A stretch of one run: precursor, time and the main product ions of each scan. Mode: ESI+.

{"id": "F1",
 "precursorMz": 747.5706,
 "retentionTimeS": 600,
 "mzs": [747.5745, 745.5580, 745.4875, 744.4570, 686.4730, 685.4725, 663.4827, 634.4397, 633.4388, 603.5291, 551.3237, 521.3005, 495.2595, 489.2596, 300.1552, 278.0146, 251.1208, 175.1319],
 "intensities": [100, 74, 28, 16, 17, 19, 16, 32, 14, 16, 15, 14, 19, 16, 15, 14, 14, 13]}

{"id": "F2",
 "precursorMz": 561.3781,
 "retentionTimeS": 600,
 "mzs": [561.3746, 559.4397, 559.3791, 539.2992, 522.3305, 490.2715, 449.2464, 355.7520, 345.2976, 282.2836, 277.1568, 262.8249, 237.1104, 209.1552, 157.0816, 121.0993, 94.8773, 80.9482],
 "intensities": [100, 12, 37, 12, 11, 12, 35, 13, 11, 15, 10, 11, 38, 13, 11, 21, 11, 11]}

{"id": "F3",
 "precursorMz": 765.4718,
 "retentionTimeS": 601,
 "mzs": [765.4749, 763.4556, 762.5904, 761.4924, 720.0090, 705.4562, 445.2472, 382.2179, 337.1561, 283.1175, 265.1307, 219.1000, 199.1294, 195.1465, 166.9125, 130.1572, 117.0905, 108.0852],
 "intensities": [100, 41, 24, 24, 15, 32, 17, 17, 30, 36, 16, 16, 16, 17, 15, 15, 23, 17]}

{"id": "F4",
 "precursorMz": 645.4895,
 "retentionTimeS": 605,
 "mzs": [645.4923, 643.5619, 636.1744, 476.2881, 421.2474, 382.1883, 358.0548, 356.2852, 350.9992, 320.1944, 310.1262, 197.1349, 191.1054, 188.0344, 175.1406, 157.1217, 157.0916, 117.0905],
 "intensities": [100, 11, 10, 9, 14, 9, 10, 9, 10, 10, 13, 13, 15, 9, 9, 9, 10, 12]}

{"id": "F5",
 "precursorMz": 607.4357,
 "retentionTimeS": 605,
 "mzs": [607.4355, 604.4666, 604.4112, 559.8559, 494.3067, 435.2924, 434.2876, 371.1678, 364.2483, 322.1640, 276.1620, 242.2852, 241.9820, 196.1843, 175.1369, 167.9522, 149.0958, 135.1163],
 "intensities": [45, 21, 19, 20, 26, 18, 22, 20, 18, 100, 32, 18, 17, 18, 17, 24, 19, 18]}

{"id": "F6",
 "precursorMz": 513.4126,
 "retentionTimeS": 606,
 "mzs": [513.4130, 511.3857, 495.4724, 458.2944, 457.3019, 424.0520, 402.2279, 378.9894, 345.2325, 345.1592, 283.2567, 256.2675, 201.0736, 133.0816, 123.1229, 122.0247, 107.9700, 99.0766],
 "intensities": [100, 4, 4, 4, 4, 3, 8, 4, 4, 4, 3, 4, 3, 3, 4, 3, 4, 4]}

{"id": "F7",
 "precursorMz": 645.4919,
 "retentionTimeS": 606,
 "mzs": [645.4983, 642.4217, 623.9309, 612.4196, 513.3672, 450.3355, 419.2312, 398.9240, 295.1979, 293.9457, 265.8804, 257.1207, 175.1305, 133.0885, 123.0457, 117.0886, 99.1181, 65.9616],
 "intensities": [100, 21, 23, 13, 17, 13, 13, 13, 13, 12, 14, 12, 14, 14, 15, 14, 17, 15]}

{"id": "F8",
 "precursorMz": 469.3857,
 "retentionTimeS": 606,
 "mzs": [469.3864, 467.5603, 467.3311, 466.5365, 466.4445, 425.1539, 356.0798, 354.3413, 334.1605, 242.9535, 212.2350, 195.1753, 172.1182, 162.9081, 137.1298, 135.0011, 131.0826, 110.1081],
 "intensities": [100, 11, 7, 10, 7, 7, 7, 7, 6, 7, 6, 6, 13, 9, 9, 9, 8, 9]}

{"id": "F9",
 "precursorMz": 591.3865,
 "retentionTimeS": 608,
 "mzs": [591.3862, 588.4093, 531.3703, 481.2753, 480.2642, 479.2642, 422.2528, 310.3075, 309.1288, 285.1286, 267.1216, 229.0687, 211.0608, 193.0509, 185.0800, 149.0587, 147.0463, 139.0768],
 "intensities": [100, 10, 21, 49, 16, 22, 12, 12, 13, 12, 12, 17, 20, 25, 12, 11, 13, 13]}

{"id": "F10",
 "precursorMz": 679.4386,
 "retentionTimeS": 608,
 "mzs": [679.4400, 677.5029, 677.4113, 675.4581, 612.5822, 577.4681, 567.2950, 314.1766, 313.1617, 295.1638, 240.0992, 239.0914, 237.0801, 186.1195, 179.1043, 175.1352, 165.0943, 157.1022],
 "intensities": [100, 14, 55, 12, 12, 10, 14, 15, 15, 13, 16, 47, 10, 10, 13, 10, 17, 10]}

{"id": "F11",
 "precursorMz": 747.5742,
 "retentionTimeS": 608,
 "mzs": [747.5715, 745.5564, 745.4971, 685.4675, 663.4972, 635.4470, 528.3007, 527.2919, 472.2472, 471.2390, 416.1708, 415.1794, 350.2557, 267.1299, 200.1192, 173.1212, 157.1022, 87.0455],
 "intensities": [100, 57, 76, 22, 24, 18, 18, 16, 24, 20, 25, 17, 13, 12, 12, 13, 15, 13]}

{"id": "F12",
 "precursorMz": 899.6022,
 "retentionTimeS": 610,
 "mzs": [899.6005, 765.4285, 730.3330, 537.3081, 453.3139, 291.2081, 288.1629, 233.1734, 229.0723, 220.1738, 219.1743, 215.1495, 206.1422, 200.1230, 186.1286, 117.0971, 116.1053, 89.0637],
 "intensities": [100, 6, 7, 7, 8, 8, 7, 8, 9, 7, 32, 6, 7, 8, 8, 9, 8, 8]}

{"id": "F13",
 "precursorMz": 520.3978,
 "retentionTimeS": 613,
 "mzs": [520.3981, 517.3844, 409.2801, 408.2745, 296.1470, 278.1328, 251.1475, 250.1420, 237.1139, 233.1423, 209.1136, 191.1071, 163.1102, 150.0980, 149.1327, 149.0941, 123.1140, 111.0843],
 "intensities": [47, 12, 16, 16, 26, 18, 29, 100, 9, 10, 12, 47, 9, 9, 10, 21, 14, 9]}

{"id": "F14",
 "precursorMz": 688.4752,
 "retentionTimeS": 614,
 "mzs": [688.4745, 686.8015, 686.4534, 685.4348, 631.4127, 629.4530, 628.4542, 604.3681, 577.3503, 576.3519, 574.3350, 517.3363, 325.1678, 288.1269, 251.0902, 249.1079, 242.2811, 133.0701],
 "intensities": [100, 6, 13, 18, 5, 5, 11, 4, 5, 10, 4, 5, 5, 5, 13, 5, 4, 4]}

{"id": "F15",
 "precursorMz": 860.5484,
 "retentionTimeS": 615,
 "mzs": [860.5462, 858.5659, 858.5219, 857.5772, 804.4949, 800.5300, 567.3135, 466.3885, 421.2605, 417.4217, 415.2961, 409.3743, 319.1146, 291.2524, 244.1676, 241.0671, 233.1736, 204.1579],
 "intensities": [100, 28, 23, 24, 18, 19, 20, 17, 21, 18, 21, 20, 20, 19, 22, 18, 19, 20]}

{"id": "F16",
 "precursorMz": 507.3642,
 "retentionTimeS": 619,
 "mzs": [507.3611, 505.3381, 447.2683, 421.2024, 395.2344, 394.2258, 393.2238, 385.1744, 322.9857, 309.1116, 288.9460, 284.8582, 265.1508, 264.1353, 199.1299, 176.0619, 149.0256, 60.9754],
 "intensities": [100, 21, 11, 8, 15, 9, 16, 8, 8, 11, 7, 9, 9, 8, 8, 8, 7, 11]}

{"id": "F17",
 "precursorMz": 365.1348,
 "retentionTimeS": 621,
 "mzs": [365.1380, 363.2725, 363.2024, 363.1702, 349.3218, 339.3510, 339.1570, 299.1796, 285.2982, 284.2938, 267.8414, 266.2820, 256.2635, 184.8875, 183.1866, 183.1491, 169.1059, 110.0787],
 "intensities": [32, 21, 28, 38, 61, 29, 37, 38, 33, 49, 41, 36, 34, 100, 36, 43, 36, 36]}

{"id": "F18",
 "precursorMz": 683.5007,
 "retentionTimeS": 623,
 "mzs": [683.5024, 663.4561, 645.3607, 550.4801, 523.4874, 521.3842, 520.3731, 519.3662, 415.0372, 335.2152, 322.2083, 308.1498, 296.2133, 275.1297, 263.1470, 228.0838, 115.0765, 87.0455],
 "intensities": [83, 28, 31, 27, 26, 27, 28, 100, 33, 35, 28, 90, 31, 28, 37, 34, 49, 49]}

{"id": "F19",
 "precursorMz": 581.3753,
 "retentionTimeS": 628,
 "mzs": [581.3788, 541.3525, 540.3298, 539.3262, 498.2808, 497.2769, 441.2286, 408.3166, 325.0686, 323.2576, 313.1971, 282.2870, 242.2853, 192.1375, 151.1494, 139.0709, 118.0886, 101.0070],
 "intensities": [88, 14, 19, 42, 23, 100, 17, 15, 16, 16, 16, 15, 16, 16, 15, 15, 14, 17]}

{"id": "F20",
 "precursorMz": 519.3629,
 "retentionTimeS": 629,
 "mzs": [519.3615, 517.3617, 517.2956, 472.2861, 407.2390, 399.2632, 382.0468, 364.1779, 307.1056, 300.1660, 277.1010, 253.1754, 251.0434, 243.2104, 217.8159, 199.2051, 184.8914, 163.1152],
 "intensities": [100, 20, 12, 11, 54, 11, 12, 11, 18, 10, 11, 10, 13, 11, 12, 11, 14, 14]}

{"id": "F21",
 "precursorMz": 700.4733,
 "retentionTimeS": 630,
 "mzs": [700.4710, 698.9518, 698.5112, 697.5073, 643.0247, 640.4519, 529.3433, 474.9251, 460.2627, 447.2880, 370.2340, 349.1309, 333.1817, 320.1537, 293.1708, 198.8702, 176.0658, 167.0666],
 "intensities": [100, 37, 19, 19, 15, 17, 14, 14, 14, 19, 15, 15, 15, 15, 15, 14, 14, 16]}

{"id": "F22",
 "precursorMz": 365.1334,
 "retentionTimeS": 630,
 "mzs": [363.3203, 361.8213, 347.1613, 325.0924, 284.2926, 275.9166, 275.1049, 212.0687, 194.0842, 193.1189, 184.1694, 183.1941, 114.1510, 93.0926, 92.0826],
 "intensities": [68, 46, 83, 77, 82, 48, 54, 82, 78, 75, 66, 100, 68, 52, 88]}

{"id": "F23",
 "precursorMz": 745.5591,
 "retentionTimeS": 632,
 "mzs": [745.5599, 642.4698, 633.4362, 607.3937, 467.2010, 447.3101, 413.0191, 326.9145, 291.2190, 276.8373, 275.1959, 206.9427, 195.0644, 183.0662, 175.1307, 155.1747, 145.0896, 87.0467],
 "intensities": [100, 8, 15, 9, 7, 8, 8, 8, 7, 10, 9, 7, 9, 7, 9, 8, 8, 9]}

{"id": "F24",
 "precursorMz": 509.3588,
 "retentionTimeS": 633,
 "mzs": [509.3578, 507.3288, 469.3896, 398.2390, 397.2408, 395.3541, 371.1573, 365.1544, 363.3447, 357.1455, 319.0611, 300.8083, 256.2704, 215.0882, 203.0514, 184.8858, 177.1142, 162.0514],
 "intensities": [100, 25, 10, 10, 12, 11, 14, 13, 10, 11, 10, 10, 17, 12, 11, 10, 11, 10]}

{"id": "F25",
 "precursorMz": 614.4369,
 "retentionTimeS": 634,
 "mzs": [614.4395, 612.9089, 612.4100, 612.3875, 611.4187, 382.2156, 320.2589, 283.2739, 265.1544, 215.1669, 199.1330, 193.1364, 188.1055, 168.0735, 157.1194, 155.1471, 127.0714, 107.9844],
 "intensities": [100, 11, 10, 18, 11, 10, 11, 10, 11, 12, 10, 10, 10, 11, 12, 10, 11, 14]}

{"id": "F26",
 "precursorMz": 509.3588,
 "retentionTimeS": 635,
 "mzs": [509.3528, 507.3228, 463.3012, 459.8716, 409.2283, 397.2265, 396.2194, 381.1895, 371.1664, 343.1476, 325.1362, 285.1030, 200.8559, 181.9482, 177.1086, 163.8273, 107.9676, 102.0886],
 "intensities": [100, 38, 12, 17, 13, 23, 13, 14, 13, 23, 15, 12, 12, 12, 12, 14, 15, 12]}

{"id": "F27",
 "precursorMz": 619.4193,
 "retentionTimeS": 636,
 "mzs": [619.4159, 617.4609, 617.4089, 580.3599, 577.3754, 563.3558, 562.3291, 559.5216, 527.3514, 507.2909, 431.2862, 429.2944, 342.7758, 326.2485, 284.8145, 251.0581, 200.1326, 125.0468],
 "intensities": [100, 21, 11, 15, 11, 11, 11, 14, 12, 14, 13, 14, 12, 12, 16, 14, 12, 11]}

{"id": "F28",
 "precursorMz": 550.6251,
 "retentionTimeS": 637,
 "mzs": [550.6290, 548.4178, 547.3996, 504.3827, 503.3653, 497.2776, 479.4688, 462.3776, 442.2377, 369.3825, 364.1705, 327.2223, 298.3471, 283.2633, 233.1821, 184.8855, 95.0828, 80.9447],
 "intensities": [100, 9, 9, 8, 9, 11, 10, 10, 9, 9, 8, 9, 8, 8, 8, 8, 8, 9]}

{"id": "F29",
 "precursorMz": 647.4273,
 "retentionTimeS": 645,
 "mzs": [647.4322, 645.4871, 645.4001, 644.4552, 612.4061, 592.3688, 591.3712, 587.5516, 536.3073, 486.1719, 479.2390, 429.2472, 326.1317, 323.2999, 221.0894, 157.1099, 121.0628, 88.1135],
 "intensities": [100, 23, 15, 17, 15, 17, 23, 14, 15, 15, 15, 14, 14, 16, 16, 19, 14, 14]}

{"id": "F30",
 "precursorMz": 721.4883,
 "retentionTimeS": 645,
 "mzs": [721.4874, 719.4711, 717.5893, 717.4914, 661.4744, 600.7585, 596.6385, 587.5446, 394.3047, 359.2046, 283.2614, 277.1540, 273.1914, 268.0881, 267.0865, 225.1098, 224.1742, 154.0502],
 "intensities": [100, 40, 19, 16, 17, 17, 18, 20, 17, 20, 16, 16, 17, 16, 22, 19, 17, 17]}

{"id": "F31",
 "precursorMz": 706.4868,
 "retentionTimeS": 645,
 "mzs": [706.4909, 704.9710, 686.4204, 647.4663, 647.4134, 646.4753, 589.3868, 551.3303, 504.3987, 438.2879, 425.2368, 324.9086, 301.2232, 274.1813, 206.8857, 200.0943, 157.1199, 130.1627],
 "intensities": [100, 29, 20, 20, 21, 29, 20, 19, 24, 30, 19, 21, 19, 20, 18, 19, 27, 18]}

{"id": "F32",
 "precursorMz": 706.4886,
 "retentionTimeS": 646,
 "mzs": [706.4908, 704.5187, 704.4597, 703.5308, 649.3135, 648.1135, 544.3904, 460.2261, 382.2114, 365.2339, 348.2784, 286.8583, 234.1821, 233.1731, 220.1436, 218.9242, 186.1174, 157.1071],
 "intensities": [100, 16, 28, 17, 15, 19, 16, 19, 19, 16, 15, 24, 17, 25, 15, 16, 17, 16]}

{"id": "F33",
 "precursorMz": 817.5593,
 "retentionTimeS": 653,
 "mzs": [817.5598, 816.0268, 815.5356, 815.0292, 814.5255, 497.2823, 437.2266, 338.1917, 335.2141, 293.3589, 293.1691, 283.1094, 269.8782, 206.1390, 203.1304, 186.1310, 180.1054, 115.0792],
 "intensities": [100, 28, 52, 63, 66, 18, 22, 15, 28, 21, 26, 20, 19, 15, 14, 14, 15, 17]}

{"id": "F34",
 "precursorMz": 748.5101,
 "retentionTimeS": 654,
 "mzs": [746.6625, 746.5588, 745.5582, 649.4951, 603.5408, 585.4041, 365.9138, 314.1790, 305.8870, 302.2127, 272.1855, 264.1805, 235.1651, 215.1626, 177.1151, 170.0894, 157.1209, 117.0926],
 "intensities": [18, 36, 100, 16, 16, 20, 16, 16, 16, 17, 16, 20, 34, 18, 24, 16, 28, 21]}

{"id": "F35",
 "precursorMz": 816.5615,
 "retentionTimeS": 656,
 "mzs": [816.5601, 815.0288, 814.5402, 757.5358, 756.5303, 438.3844, 437.2447, 315.2028, 301.2019, 287.6844, 282.1044, 247.1182, 244.9947, 233.1741, 215.1613, 186.1180, 145.0895, 85.0686],
 "intensities": [100, 22, 51, 12, 11, 10, 16, 9, 10, 11, 11, 10, 12, 9, 9, 10, 11, 9]}

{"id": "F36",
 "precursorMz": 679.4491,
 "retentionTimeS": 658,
 "mzs": [679.4446, 677.5225, 677.4109, 676.4381, 662.4423, 661.4384, 608.3932, 607.3798, 606.3821, 605.3755, 552.3278, 551.3203, 550.3178, 549.3148, 496.2744, 493.2532, 313.1805, 165.0948],
 "intensities": [33, 21, 55, 25, 70, 94, 19, 22, 44, 76, 19, 35, 37, 100, 20, 27, 23, 30]}

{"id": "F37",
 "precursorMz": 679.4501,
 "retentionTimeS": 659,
 "mzs": [679.4525, 677.4085, 661.4384, 608.3846, 606.3782, 605.3795, 568.3614, 553.3785, 551.3270, 550.3265, 549.3704, 549.3172, 497.3067, 493.2512, 466.3292, 380.2487, 363.1675, 313.1807],
 "intensities": [51, 39, 31, 16, 28, 49, 13, 22, 17, 13, 16, 100, 13, 19, 13, 16, 18, 23]}

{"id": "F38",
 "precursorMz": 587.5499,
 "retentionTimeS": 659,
 "mzs": [587.5481, 585.8735, 585.4636, 585.3707, 584.3936, 508.2811, 415.2766, 389.2443, 347.2045, 311.3048, 271.1448, 256.1548, 248.2041, 199.1286, 185.8893, 177.0750, 124.1100, 117.0913],
 "intensities": [100, 11, 13, 13, 11, 11, 11, 13, 11, 20, 10, 11, 11, 12, 11, 11, 12, 12]}

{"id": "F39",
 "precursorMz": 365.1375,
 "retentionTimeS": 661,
 "mzs": [365.1331, 363.2097, 352.1118, 349.3159, 338.8584, 334.8195, 324.3235, 317.1655, 307.1488, 294.2023, 237.2077, 228.0454, 198.1029, 184.1764, 183.1795, 111.1203, 106.0354],
 "intensities": [58, 93, 35, 71, 51, 68, 87, 65, 45, 48, 62, 100, 77, 84, 36, 80, 84]}

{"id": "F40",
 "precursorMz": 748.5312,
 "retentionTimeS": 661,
 "mzs": [748.5327, 746.5704, 745.5490, 745.1660, 704.7002, 689.5209, 688.5139, 637.4213, 636.4188, 612.3799, 607.5096, 604.3338, 576.3918, 554.4514, 554.4098, 340.2138, 287.1820, 157.1245],
 "intensities": [100, 12, 26, 8, 8, 20, 30, 15, 10, 11, 8, 9, 9, 9, 9, 10, 8, 10]}

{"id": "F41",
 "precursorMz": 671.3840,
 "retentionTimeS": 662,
 "mzs": [671.3838, 669.6187, 669.4241, 669.3404, 649.3347, 603.4008, 559.5324, 553.3860, 407.9436, 397.2302, 313.1975, 311.2889, 297.1684, 274.9185, 211.0607, 203.1337, 200.0994, 87.0462],
 "intensities": [100, 9, 17, 6, 6, 6, 6, 8, 7, 6, 6, 10, 8, 8, 7, 6, 7, 10]}

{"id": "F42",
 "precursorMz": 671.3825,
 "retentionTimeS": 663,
 "mzs": [671.3795, 669.4902, 669.4086, 553.3908, 515.4791, 511.3890, 469.2547, 441.3135, 389.2540, 357.1445, 355.0602, 351.9565, 297.1810, 293.2531, 283.2864, 265.1861, 186.1172, 123.1158],
 "intensities": [100, 10, 12, 7, 8, 7, 8, 7, 8, 8, 7, 7, 9, 8, 7, 7, 9, 8]}

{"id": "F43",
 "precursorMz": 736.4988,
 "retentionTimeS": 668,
 "mzs": [736.5000, 734.5009, 733.5419, 733.4904, 732.5186, 675.4847, 646.2120, 621.3579, 482.0802, 467.2081, 341.2064, 257.1046, 240.0952, 239.0918, 237.0764, 232.1241, 221.0927, 179.0639],
 "intensities": [100, 23, 22, 74, 23, 24, 20, 17, 17, 17, 20, 26, 20, 62, 20, 20, 17, 18]}

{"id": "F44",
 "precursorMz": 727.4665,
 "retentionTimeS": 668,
 "mzs": [727.4665, 725.4863, 685.4312, 684.2214, 585.4479, 536.3987, 424.1494, 419.8411, 297.0925, 294.1389, 267.1747, 267.1520, 235.1688, 233.1702, 231.1528, 206.1392, 200.1384, 157.1343],
 "intensities": [100, 40, 48, 33, 40, 46, 33, 31, 34, 71, 35, 30, 35, 37, 32, 33, 36, 38]}

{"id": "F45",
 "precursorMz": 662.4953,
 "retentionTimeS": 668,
 "mzs": [662.4943, 659.4467, 591.3558, 552.3845, 551.3632, 550.3708, 496.2666, 438.2438, 421.2971, 420.3042, 363.2273, 311.2880, 284.8560, 186.1205, 176.0655, 147.1245, 117.0885, 90.9781],
 "intensities": [100, 11, 11, 9, 14, 39, 11, 12, 9, 18, 9, 9, 10, 9, 11, 10, 14, 10]}

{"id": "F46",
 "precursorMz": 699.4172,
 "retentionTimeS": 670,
 "mzs": [699.4153, 645.3669, 623.4003, 557.4521, 503.3406, 440.6687, 428.3206, 395.0784, 372.2436, 371.1628, 281.2906, 233.1861, 228.1260, 198.9624, 158.9591, 115.0819, 90.9821, 87.0508],
 "intensities": [100, 15, 9, 6, 6, 6, 6, 7, 7, 6, 7, 6, 8, 6, 6, 7, 9, 6]}

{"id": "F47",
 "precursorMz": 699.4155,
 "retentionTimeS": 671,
 "mzs": [699.4160, 697.6024, 689.4589, 679.4495, 646.3647, 645.3704, 617.8728, 589.2914, 561.5048, 559.3964, 545.3707, 434.7872, 371.2314, 234.1765, 203.1272, 178.1133, 175.1372, 157.1221],
 "intensities": [100, 6, 5, 6, 6, 7, 6, 13, 8, 5, 5, 6, 12, 6, 8, 5, 7, 7]}

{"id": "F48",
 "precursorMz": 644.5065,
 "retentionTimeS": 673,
 "mzs": [642.7715, 640.6212, 603.4109, 589.4629, 537.3362, 535.3193, 511.3462, 423.2013, 350.3114, 311.2903, 278.1849, 253.0705, 229.0678, 215.0896, 214.0782, 213.0745, 193.0491, 149.0668],
 "intensities": [16, 15, 16, 17, 28, 33, 16, 31, 16, 16, 15, 17, 15, 16, 20, 100, 27, 19]}

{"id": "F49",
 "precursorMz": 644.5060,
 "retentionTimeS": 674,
 "mzs": [587.4260, 536.3451, 535.3201, 424.1949, 423.2008, 391.2801, 343.2077, 231.0898, 229.0717, 214.0766, 213.0763, 195.0948, 195.0634, 193.0482, 186.1262, 167.0687, 153.0621, 83.1091],
 "intensities": [17, 17, 73, 16, 33, 40, 17, 25, 31, 30, 100, 17, 31, 41, 19, 17, 16, 16]}

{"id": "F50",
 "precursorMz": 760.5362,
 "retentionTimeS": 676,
 "mzs": [757.7151, 757.5107, 322.7325, 303.2127, 295.8502, 264.1809, 247.8246, 228.8136, 215.1435, 213.0800, 206.1381, 186.1294, 177.1180, 176.1736, 166.1256, 157.1019, 123.0499, 87.0460],
 "intensities": [41, 43, 39, 39, 42, 46, 48, 44, 47, 50, 42, 100, 45, 45, 39, 42, 39, 56]}

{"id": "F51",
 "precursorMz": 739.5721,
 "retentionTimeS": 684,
 "mzs": [737.5008, 737.4536, 736.4769, 736.4549, 682.5095, 630.4072, 575.4326, 497.2013, 429.2892, 309.1505, 308.1467, 283.2626, 262.1408, 260.1204, 251.0887, 217.1065, 209.9780, 186.1284],
 "intensities": [54, 35, 24, 35, 35, 29, 50, 24, 34, 28, 100, 34, 39, 28, 60, 26, 25, 29]}

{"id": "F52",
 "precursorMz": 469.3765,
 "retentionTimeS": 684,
 "mzs": [467.3955, 467.1978, 466.4462, 428.2725, 425.3196, 355.0694, 291.1085, 242.9521, 242.9467, 237.0679, 231.9839, 229.9658, 198.9613, 184.8958, 181.9424, 126.9409, 116.0556, 81.0680],
 "intensities": [62, 100, 66, 62, 70, 63, 71, 75, 86, 74, 66, 76, 70, 70, 76, 63, 64, 66]}

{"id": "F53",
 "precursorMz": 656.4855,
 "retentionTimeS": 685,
 "mzs": [656.4859, 654.9330, 546.3753, 545.3669, 544.4413, 544.3632, 477.3091, 416.2343, 386.3186, 370.2391, 284.0972, 283.1297, 264.1206, 227.0906, 225.0730, 175.0302, 109.0985, 107.0896],
 "intensities": [100, 10, 16, 28, 11, 32, 11, 11, 10, 11, 11, 10, 22, 10, 23, 10, 11, 12]}

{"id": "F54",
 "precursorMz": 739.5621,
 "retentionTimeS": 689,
 "mzs": [739.5564, 737.5110, 736.5358, 736.4498, 735.4506, 576.4246, 575.4250, 468.2026, 391.2802, 308.1516, 306.1342, 290.1366, 215.1440, 200.1250, 186.1181, 175.1333, 157.1222, 118.0566],
 "intensities": [100, 26, 32, 21, 38, 36, 71, 19, 28, 27, 27, 21, 19, 20, 19, 29, 21, 20]}

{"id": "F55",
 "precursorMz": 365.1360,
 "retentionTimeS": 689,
 "mzs": [363.1636, 348.1718, 326.1672, 324.3208, 320.2453, 295.0821, 269.0048, 258.8163, 229.0036, 226.9625, 213.0062, 184.8900, 184.1625, 183.1872, 162.0517, 129.0694, 111.0803, 80.9469],
 "intensities": [55, 33, 36, 55, 63, 29, 51, 42, 58, 77, 48, 100, 81, 92, 30, 64, 60, 31]}

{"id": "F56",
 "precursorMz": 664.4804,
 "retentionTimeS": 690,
 "mzs": [664.4810, 662.5661, 662.4681, 661.4666, 660.5010, 621.6498, 607.4619, 601.4601, 437.2162, 393.4208, 361.1777, 283.2814, 282.1416, 243.0802, 225.0748, 204.1327, 186.1264, 117.0931],
 "intensities": [28, 6, 61, 100, 8, 6, 6, 6, 6, 7, 6, 6, 6, 11, 7, 6, 9, 6]}

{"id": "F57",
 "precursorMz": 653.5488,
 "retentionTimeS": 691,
 "mzs": [650.4962, 545.3776, 544.4216, 544.3593, 432.2393, 365.2057, 355.2152, 282.1394, 265.1215, 264.1252, 264.0887, 263.1126, 262.1029, 225.0893, 225.0697, 192.1398, 150.0915, 80.9471],
 "intensities": [30, 24, 24, 56, 42, 22, 36, 51, 44, 100, 23, 22, 37, 26, 26, 49, 61, 23]}

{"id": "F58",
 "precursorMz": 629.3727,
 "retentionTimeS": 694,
 "mzs": [629.3755, 627.5724, 627.2401, 626.4171, 572.6204, 569.4993, 488.2953, 476.3548, 457.1918, 433.2429, 400.2557, 380.2563, 290.2224, 288.1974, 243.2896, 107.9702, 97.0687, 90.9954],
 "intensities": [100, 17, 12, 18, 12, 13, 13, 15, 11, 11, 13, 16, 12, 12, 11, 12, 12, 10]}

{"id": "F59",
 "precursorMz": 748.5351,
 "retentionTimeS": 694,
 "mzs": [748.5283, 746.4279, 745.5438, 744.5320, 703.3976, 702.4034, 690.5358, 689.5151, 688.5191, 667.5242, 666.5302, 619.3579, 579.3714, 425.2159, 423.8478, 423.7619, 132.0998, 118.0933],
 "intensities": [100, 13, 14, 24, 31, 56, 17, 23, 35, 15, 21, 19, 15, 14, 13, 13, 15, 15]}

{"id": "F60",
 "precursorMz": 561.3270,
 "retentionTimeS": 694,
 "mzs": [561.3212, 559.5187, 559.3820, 558.4462, 543.9794, 524.8305, 515.3262, 503.3228, 451.3068, 450.2896, 427.3091, 310.3087, 309.2317, 309.1862, 282.2744, 209.0471, 176.0673, 133.1047],
 "intensities": [72, 65, 100, 11, 15, 13, 18, 12, 11, 12, 17, 24, 11, 11, 11, 12, 21, 12]}

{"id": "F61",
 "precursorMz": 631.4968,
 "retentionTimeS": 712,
 "mzs": [631.4965, 629.7509, 587.4449, 586.4371, 531.3832, 530.3769, 476.3175, 475.3217, 474.3145, 418.2533, 418.2476, 363.1566, 355.0723, 336.1922, 265.1922, 175.1363, 133.0889, 111.1182],
 "intensities": [11, 12, 41, 86, 41, 96, 11, 29, 100, 23, 22, 12, 11, 12, 11, 14, 10, 10]}

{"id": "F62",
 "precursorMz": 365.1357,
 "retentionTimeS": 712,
 "mzs": [363.1566, 349.1673, 324.3178, 285.1920, 210.0488, 184.1790, 183.1849, 166.1648, 155.0685, 107.0881, 102.1314],
 "intensities": [61, 39, 71, 67, 78, 62, 99, 55, 61, 100, 82]}

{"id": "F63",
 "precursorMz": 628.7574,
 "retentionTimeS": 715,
 "mzs": [628.7498, 587.4387, 586.4379, 584.9937, 531.3857, 530.3768, 474.3240, 323.1695, 313.2019, 251.1791, 246.8188, 226.9478, 215.1505, 186.1243, 176.9456, 175.1438, 143.1139, 117.0944],
 "intensities": [22, 38, 100, 10, 10, 25, 16, 10, 10, 9, 10, 12, 9, 17, 10, 11, 10, 15]}

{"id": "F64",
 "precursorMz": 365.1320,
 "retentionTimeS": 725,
 "mzs": [363.3748, 363.2611, 349.3553, 347.1628, 275.0636, 243.0973, 226.9416, 198.9822, 196.8456, 186.0723, 184.9757, 183.1795, 162.0446, 162.0193, 158.9597, 144.9991, 118.1155, 90.9790],
 "intensities": [62, 100, 74, 62, 72, 84, 91, 66, 95, 71, 95, 97, 59, 91, 71, 69, 53, 83]}

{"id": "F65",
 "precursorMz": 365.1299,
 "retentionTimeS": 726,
 "mzs": [349.3322, 341.9481, 333.2079, 324.3661, 264.2519, 263.2478, 235.0592, 206.8823, 189.1925, 189.0394, 183.1871, 162.0468, 161.0210, 157.0800, 111.0975, 90.9769],
 "intensities": [76, 62, 78, 84, 62, 93, 82, 78, 80, 100, 100, 93, 51, 58, 85, 89]}

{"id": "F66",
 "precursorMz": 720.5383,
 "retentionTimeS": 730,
 "mzs": [720.5326, 663.4916, 609.4226, 608.4173, 548.3937, 497.2877, 496.2863, 488.2315, 452.2888, 436.2626, 403.2263, 351.2298, 344.1278, 323.9865, 316.9227, 226.9555, 89.0616, 87.0470],
 "intensities": [100, 12, 13, 41, 12, 22, 20, 16, 15, 18, 12, 11, 12, 12, 12, 19, 13, 23]}

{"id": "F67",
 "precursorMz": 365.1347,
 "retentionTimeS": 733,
 "mzs": [365.1360, 352.4015, 349.3146, 347.1778, 324.3286, 306.1555, 226.9428, 179.0615, 158.9588, 157.0796, 139.0733, 91.9858, 67.0705],
 "intensities": [41, 39, 34, 39, 100, 36, 59, 36, 47, 51, 53, 60, 28]}

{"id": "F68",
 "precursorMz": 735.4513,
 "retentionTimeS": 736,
 "mzs": [735.4581, 733.6324, 733.5499, 732.6528, 698.4414, 692.4238, 692.3447, 689.4603, 507.0818, 503.3195, 480.9837, 369.3549, 301.0002, 210.8893, 208.8877, 175.1283, 164.9153, 157.1237],
 "intensities": [100, 16, 46, 18, 18, 22, 22, 17, 16, 18, 16, 17, 17, 16, 17, 19, 19, 19]}

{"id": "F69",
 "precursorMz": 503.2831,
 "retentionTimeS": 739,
 "mzs": [503.2808, 501.3735, 501.2190, 458.1053, 457.2735, 405.1858, 390.9828, 283.2639, 250.9799, 240.1398, 232.9459, 212.1045, 191.1387, 183.0578, 181.0301, 165.9823, 157.1219, 134.0188],
 "intensities": [100, 13, 14, 13, 31, 15, 15, 13, 15, 15, 14, 13, 13, 14, 13, 21, 15, 14]}

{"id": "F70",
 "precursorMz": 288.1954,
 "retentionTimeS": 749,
 "mzs": [288.1976, 286.1805, 230.2419, 202.0852, 188.0729, 186.0532, 176.0658, 175.0641, 173.0639, 162.8576, 159.0539, 147.0704, 146.0583, 132.0816, 130.0674, 125.0897, 104.0541, 89.8763],
 "intensities": [60, 19, 11, 28, 38, 15, 39, 100, 11, 10, 11, 20, 33, 12, 11, 13, 18, 12]}

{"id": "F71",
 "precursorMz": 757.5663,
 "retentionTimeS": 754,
 "mzs": [757.5646, 692.5252, 690.5213, 645.4533, 515.3779, 468.3087, 456.3367, 412.0934, 323.2040, 258.1669, 233.1738, 200.1188, 177.1062, 175.1374, 133.0929, 99.0775, 87.0477, 86.0965],
 "intensities": [100, 10, 8, 10, 13, 9, 8, 8, 10, 8, 11, 8, 10, 9, 8, 9, 8, 9]}

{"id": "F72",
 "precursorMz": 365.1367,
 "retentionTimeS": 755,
 "mzs": [365.1327, 349.3283, 200.2010, 184.1761, 166.1595, 158.9642],
 "intensities": [100, 51, 74, 80, 71, 54]}

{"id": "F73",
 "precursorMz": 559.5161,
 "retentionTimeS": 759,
 "mzs": [559.5211, 557.5695, 557.4810, 557.4382, 545.5277, 518.9661, 516.3654, 516.3309, 461.2590, 357.6565, 291.8699, 268.2580, 242.9388, 226.9500, 159.0840, 158.9624, 134.9963, 90.9819],
 "intensities": [100, 45, 34, 50, 36, 35, 35, 44, 35, 38, 39, 42, 34, 34, 43, 42, 45, 40]}

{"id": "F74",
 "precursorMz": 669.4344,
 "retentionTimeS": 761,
 "mzs": [669.4341, 667.5788, 586.4703, 537.5127, 467.1974, 457.3073, 408.3147, 398.9413, 386.9541, 365.9126, 358.1511, 349.1789, 343.2901, 311.2934, 210.0411, 195.0602, 177.1133, 157.1210],
 "intensities": [100, 9, 10, 7, 9, 8, 7, 7, 6, 6, 7, 6, 7, 18, 6, 7, 7, 8]}

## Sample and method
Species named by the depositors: Homo sapiens
Mass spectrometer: maXis
Preparation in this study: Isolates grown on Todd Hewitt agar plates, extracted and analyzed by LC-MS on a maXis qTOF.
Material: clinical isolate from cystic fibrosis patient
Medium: Todd Hewitt agar
Dataset: CF Strains Todd Hewitt Agar
